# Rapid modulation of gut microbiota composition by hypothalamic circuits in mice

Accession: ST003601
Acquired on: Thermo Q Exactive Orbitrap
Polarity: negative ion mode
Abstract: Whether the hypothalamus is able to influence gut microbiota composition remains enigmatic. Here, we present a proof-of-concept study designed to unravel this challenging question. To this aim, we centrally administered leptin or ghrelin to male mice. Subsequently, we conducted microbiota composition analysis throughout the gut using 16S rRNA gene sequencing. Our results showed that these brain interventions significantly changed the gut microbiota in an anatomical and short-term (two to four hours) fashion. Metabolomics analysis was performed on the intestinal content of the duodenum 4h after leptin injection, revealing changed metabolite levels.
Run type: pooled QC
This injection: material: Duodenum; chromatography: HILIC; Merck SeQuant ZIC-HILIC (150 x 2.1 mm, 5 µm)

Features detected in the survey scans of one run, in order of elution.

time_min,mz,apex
0.62,183.001,1.1e5
0.62,183.005,1.1e5
0.62,330.919,8.9e4
0.62,140.987,8.5e4
0.62,112.991,8.2e4
0.62,96.923,7.0e4
0.62,137.000,5.5e4
0.62,268.005,3.9e4
0.62,186.043,3.4e4
0.62,226.979,3.3e4
0.62,137.906,2.7e4
0.62,780.008,2.6e4
0.62,165.838,2.2e4
0.73,228.901,3.2e4
0.78,132.993,6.6e5
0.78,405.195,3.0e5
0.84,353.200,2.3e5
0.90,389.201,5.8e5
0.90,361.202,5.2e5
0.90,565.285,4.3e5
0.90,347.187,2.1e5
0.90,397.227,1.6e5
0.90,497.294,1.2e5
0.95,375.185,3.8e5
0.95,391.178,3.5e5
0.95,377.198,3.3e5
0.95,375.276,2.9e5
0.95,327.218,2.3e5
0.95,397.260,1.9e5
0.95,363.182,1.8e5
0.95,407.211,1.6e5
0.95,379.213,1.1e5
0.95,435.206,5.2e4
1.01,91.001,8.0e5
1.01,349.241,4.2e5
1.01,90.981,1.7e5
1.01,395.208,1.6e5
1.01,554.318,1.6e5
1.01,307.194,1.6e5
1.01,79.957,1.0e5
1.01,112.982,8.5e4
1.01,79.955,6.3e4
1.01,469.282,3.5e4
1.07,135.972,4.8e5
1.07,510.253,4.4e5
1.07,515.266,3.6e5
1.07,96.010,2.8e5
1.07,377.161,2.3e5
1.07,166.016,1.8e5
1.07,323.128,1.5e5
1.07,158.992,1.4e5
1.07,91.010,7.2e4
1.07,207.052,3.9e4
1.12,331.122,7.2e5
1.12,313.099,4.9e5
1.12,315.096,1.9e5
1.12,376.234,1.8e5
1.12,278.107,1.6e5
1.12,217.066,1.3e5
1.12,92.976,1.2e5
1.12,175.003,9.7e4
1.12,886.555,3.4e4
1.18,141.925,6.9e5
1.18,315.127,6.1e5
1.18,257.176,4.7e5
1.18,138.021,4.6e5
1.18,185.083,3.9e5
1.18,121.006,3.3e5
1.18,61.986,2.7e5
1.18,118.017,1.2e5
1.18,136.053,8.3e4
1.18,82.947,8.1e4
1.18,140.011,7.6e4
1.18,94.973,4.7e4
1.23,281.099,4.8e5
1.23,148.045,4.2e5
1.23,383.353,3.3e5
1.23,253.181,3.1e5
1.23,140.987,2.7e5
1.23,355.322,2.4e5
1.23,171.067,2.4e5
1.23,267.160,2.2e5
1.23,124.956,2.0e5
1.23,109.042,1.3e5
1.23,379.177,9.5e4
1.29,201.114,5.9e5
1.29,218.966,5.2e5
1.29,134.001,4.7e5
1.29,227.129,3.1e5
1.29,220.963,1.9e5
1.29,327.290,1.9e5
1.29,227.093,1.6e5
1.29,126.930,1.3e5
1.29,517.281,9.3e4
1.29,110.977,8.9e4
1.34,143.036,8.4e5
1.34,127.041,5.4e5
1.34,137.025,5.1e5
1.34,113.026,4.6e5
1.34,185.119,3.3e5
1.34,159.067,2.9e5
1.34,387.239,2.5e5
1.34,91.990,1.9e5
1.34,348.166,9.9e4
1.34,110.001,6.4e4
1.40,287.036,7.8e5
1.40,100.935,7.2e5
1.40,134.896,6.5e5
1.40,283.155,5.9e5
1.40,161.083,5.8e5
1.40,133.015,5.4e5
1.40,285.171,5.4e5
1.40,389.255,5.3e5
1.40,182.980,3.9e5
1.40,214.109,2.9e5
1.40,115.922,2.5e5
1.40,195.811,2.0e5
1.40,349.202,1.9e5
1.40,145.925,1.9e5
1.40,94.005,1.8e5
1.40,136.893,1.8e5
1.40,365.197,1.1e5
1.40,347.187,1.0e5
1.40,167.838,8.3e4
1.40,183.055,7.6e4
1.40,135.896,7.5e4
1.45,144.068,8.5e5
1.45,293.179,8.3e5
1.45,161.047,4.7e5
1.45,173.083,2.9e5
1.45,241.108,2.9e5
1.45,165.031,1.4e5
1.45,150.993,7.5e4
1.45,182.923,6.9e4
1.51,138.972,5.3e5
1.51,96.961,4.9e5
1.51,176.039,4.8e5
1.51,157.052,3.8e5
1.51,79.957,3.6e5
1.51,87.009,3.2e5
1.51,403.235,2.9e5
1.51,263.059,2.7e5
1.51,243.124,2.6e5
1.51,183.005,2.4e5
1.51,391.179,2.2e5
1.51,325.184,2.2e5
1.51,93.010,1.8e5
1.51,187.062,1.6e5
1.51,163.041,1.4e5
1.51,79.955,1.2e5
1.51,131.036,1.1e5
1.56,393.195,4.5e5
1.56,175.062,3.5e5
1.56,173.046,2.7e5
1.56,449.221,2.5e5
1.56,583.295,2.3e5
1.56,189.950,1.5e5
1.56,279.091,1.4e5
1.56,144.961,1.4e5
1.56,203.093,1.4e5
1.56,399.203,8.6e4
1.62,363.018,8.7e5
1.62,415.234,6.4e5
1.62,353.034,3.2e5
1.62,194.989,1.2e5
1.62,383.208,8.3e4
1.67,219.015,9.2e5
1.67,204.982,7.7e5
1.67,263.040,6.8e5
1.67,385.187,6.7e5
1.67,401.219,5.2e5
1.67,261.007,4.2e5
1.67,236.005,3.0e5
1.67,469.280,2.3e5
1.67,471.242,1.2e5
1.67,183.005,1.1e5
1.67,511.327,9.4e4
1.72,132.869,8.3e5
1.72,426.195,8.3e5
1.72,137.037,4.9e5
1.72,388.180,2.1e5
1.72,311.023,1.7e5
1.72,142.999,1.5e5
1.72,94.005,9.3e4
1.72,411.202,7.6e4
1.78,344.183,6.6e5
1.78,188.094,5.6e5
1.78,133.052,4.9e5
1.78,71.014,4.6e5
1.78,243.968,3.9e5
1.78,379.213,3.9e5
1.78,223.101,3.3e5
1.78,275.023,3.2e5
1.78,492.279,2.6e5
1.78,174.078,2.4e5
1.78,465.322,2.0e5
1.78,189.078,1.7e5
1.78,111.010,1.4e5
1.78,75.009,1.4e5
1.78,279.000,1.4e5
1.83,159.031,6.8e5
1.83,99.009,3.8e5
1.83,152.987,3.7e5
1.83,127.016,9.8e4
1.89,366.102,8.2e5
1.89,413.182,7.6e5
1.89,389.091,6.7e5
1.89,480.280,5.1e5
1.89,317.033,4.3e5
1.89,629.334,3.9e5
1.89,374.164,3.6e5
1.89,529.284,3.4e5
1.89,418.227,3.3e5
1.89,251.059,3.1e5
1.89,543.262,3.1e5
1.89,527.267,3.0e5
1.89,416.211,2.8e5
1.89,279.056,2.4e5
1.89,413.218,2.4e5
1.89,417.214,2.1e5
1.89,639.412,1.9e5
1.89,160.843,1.9e5
1.89,360.185,1.8e5
1.89,276.018,1.8e5
1.89,162.840,1.7e5
1.89,309.101,1.3e5
1.89,358.170,7.2e4
1.94,175.026,8.1e5
1.94,399.039,7.4e5
1.94,180.880,6.3e5
1.94,360.149,4.4e5
1.94,350.107,4.3e5
1.94,545.277,2.9e5
1.94,80.965,2.4e5
1.94,362.164,2.4e5
1.94,223.009,1.9e5
1.94,368.154,1.6e5
2.00,367.087,4.2e5
2.00,182.997,2.5e5
2.00,222.012,1.9e5
2.00,390.160,1.5e5
2.00,476.248,1.5e5
2.00,197.809,7.5e4
2.05,235.065,6.2e5
2.05,478.317,5.2e5
2.05,91.002,5.1e5
2.05,385.020,5.0e5
2.05,227.104,4.8e5
2.05,291.035,3.7e5
2.05,83.014,3.5e5
2.05,888.682,2.9e5
2.05,469.281,2.5e5
2.05,127.005,2.5e5
2.05,427.256,2.2e5
2.05,157.015,1.8e5
2.05,183.005,1.4e5
2.05,110.001,7.0e4
2.05,885.551,6.2e4
2.10,188.950,4.6e5
2.10,182.983,3.2e5
2.10,383.171,3.2e5
2.10,442.230,3.2e5
2.10,155.875,3.1e5
2.10,74.025,2.6e5
2.10,247.076,2.5e5
2.10,525.252,2.2e5
2.10,157.873,1.9e5
2.10,834.633,1.0e5
2.10,73.971,9.5e4
2.10,387.169,6.5e4
2.10,174.935,6.0e4
2.16,532.244,8.7e5
2.16,289.086,6.3e5
2.16,464.301,4.9e5
2.16,631.350,4.7e5
2.16,378.159,1.2e5
2.16,137.000,5.7e4
2.16,259.004,4.8e4
2.22,224.057,4.0e5
2.22,272.125,3.6e5
2.22,472.223,3.3e5
2.22,841.505,1.7e5
2.22,277.086,1.5e5
2.22,89.048,1.1e5
2.27,181.052,8.1e5
2.27,491.228,7.6e5
2.27,349.002,5.0e5
2.27,203.998,3.5e5
2.27,330.167,3.0e5
2.27,442.190,2.7e5
2.27,659.344,1.8e5
2.27,645.329,1.3e5
2.27,279.996,1.2e5
2.27,427.234,1.2e5
2.27,318.102,1.2e5
2.27,183.005,1.2e5
2.27,397.246,9.1e4
2.27,115.922,8.8e4
2.33,319.140,8.3e5
2.33,253.018,5.6e5
2.33,229.120,4.4e5
2.33,381.228,3.9e5
2.33,202.073,3.8e5
2.33,390.196,3.5e5
2.33,275.070,3.2e5
2.33,182.998,3.1e5
2.33,249.007,3.0e5
2.33,89.023,2.9e5
2.33,356.154,2.6e5
2.33,374.128,2.4e5
2.33,529.283,2.3e5
2.33,393.163,2.1e5
2.33,382.136,1.7e5
2.33,531.299,1.6e5
2.33,515.305,1.5e5
2.33,248.024,9.9e4
2.33,328.188,9.5e4
2.33,379.086,8.0e4
2.33,126.021,7.3e4
2.33,137.026,7.1e4
2.33,187.026,3.8e4
2.38,388.180,7.7e5
2.38,132.869,7.0e5
2.38,146.047,6.0e5
2.38,214.930,5.4e5
2.38,503.213,5.3e5
2.38,150.981,4.8e5
2.38,178.000,4.8e5
2.38,347.135,4.6e5
2.38,242.947,3.7e5
2.38,134.866,3.6e5
2.38,793.504,3.5e5
2.38,223.058,3.0e5
2.38,295.049,2.9e5
2.38,244.944,2.6e5
2.38,299.000,2.5e5
2.38,229.006,2.2e5
2.38,245.114,1.9e5
2.38,795.519,1.8e5
2.38,497.239,1.7e5
2.38,329.118,1.6e5
2.38,152.978,1.4e5
2.38,169.015,1.4e5
2.38,369.065,1.3e5
2.38,439.070,1.2e5
2.38,425.181,1.1e5
2.38,321.046,1.1e5
2.38,177.041,9.7e4
2.38,493.244,8.8e4
2.38,149.029,8.2e4
2.38,364.086,7.9e4
2.38,203.057,7.6e4
2.38,355.199,6.1e4
2.38,125.000,5.6e4
2.38,112.053,5.4e4
2.38,212.980,4.2e4
2.38,123.021,4.1e4
2.44,179.036,7.5e5
2.44,178.978,5.5e5
2.44,135.031,4.7e5
2.44,540.336,3.8e5
2.44,495.223,3.4e5
2.44,463.155,3.4e5
2.44,450.198,2.8e5
2.44,357.178,2.1e5
2.44,417.214,2.0e5
2.44,376.180,2.0e5
2.44,160.898,7.7e4
2.44,162.895,6.4e4
2.44,286.041,4.4e4
2.44,187.098,4.4e4
2.44,90.993,4.2e4
2.44,136.016,4.0e4
2.49,203.020,6.4e5
2.49,334.133,5.4e5
2.49,538.320,4.5e5
2.49,182.982,3.8e5
2.49,263.044,3.7e5
2.49,82.972,3.0e5
2.49,451.199,1.9e5
2.49,445.208,1.8e5
2.49,420.174,1.2e5
2.49,293.051,1.0e5
2.49,138.032,8.7e4
2.49,140.037,7.7e4
2.49,109.042,6.1e4
2.49,130.994,5.1e4
2.55,379.139,7.6e5
2.55,262.002,7.2e5
2.55,144.993,6.4e5
2.55,271.004,5.1e5
2.55,207.052,4.3e5
2.55,840.447,1.5e5
2.55,112.991,1.1e5
2.55,389.219,8.8e4
2.55,156.006,7.0e4
2.55,237.026,5.0e4
2.60,223.065,9.3e5
2.60,771.520,8.3e5
2.60,133.015,6.8e5
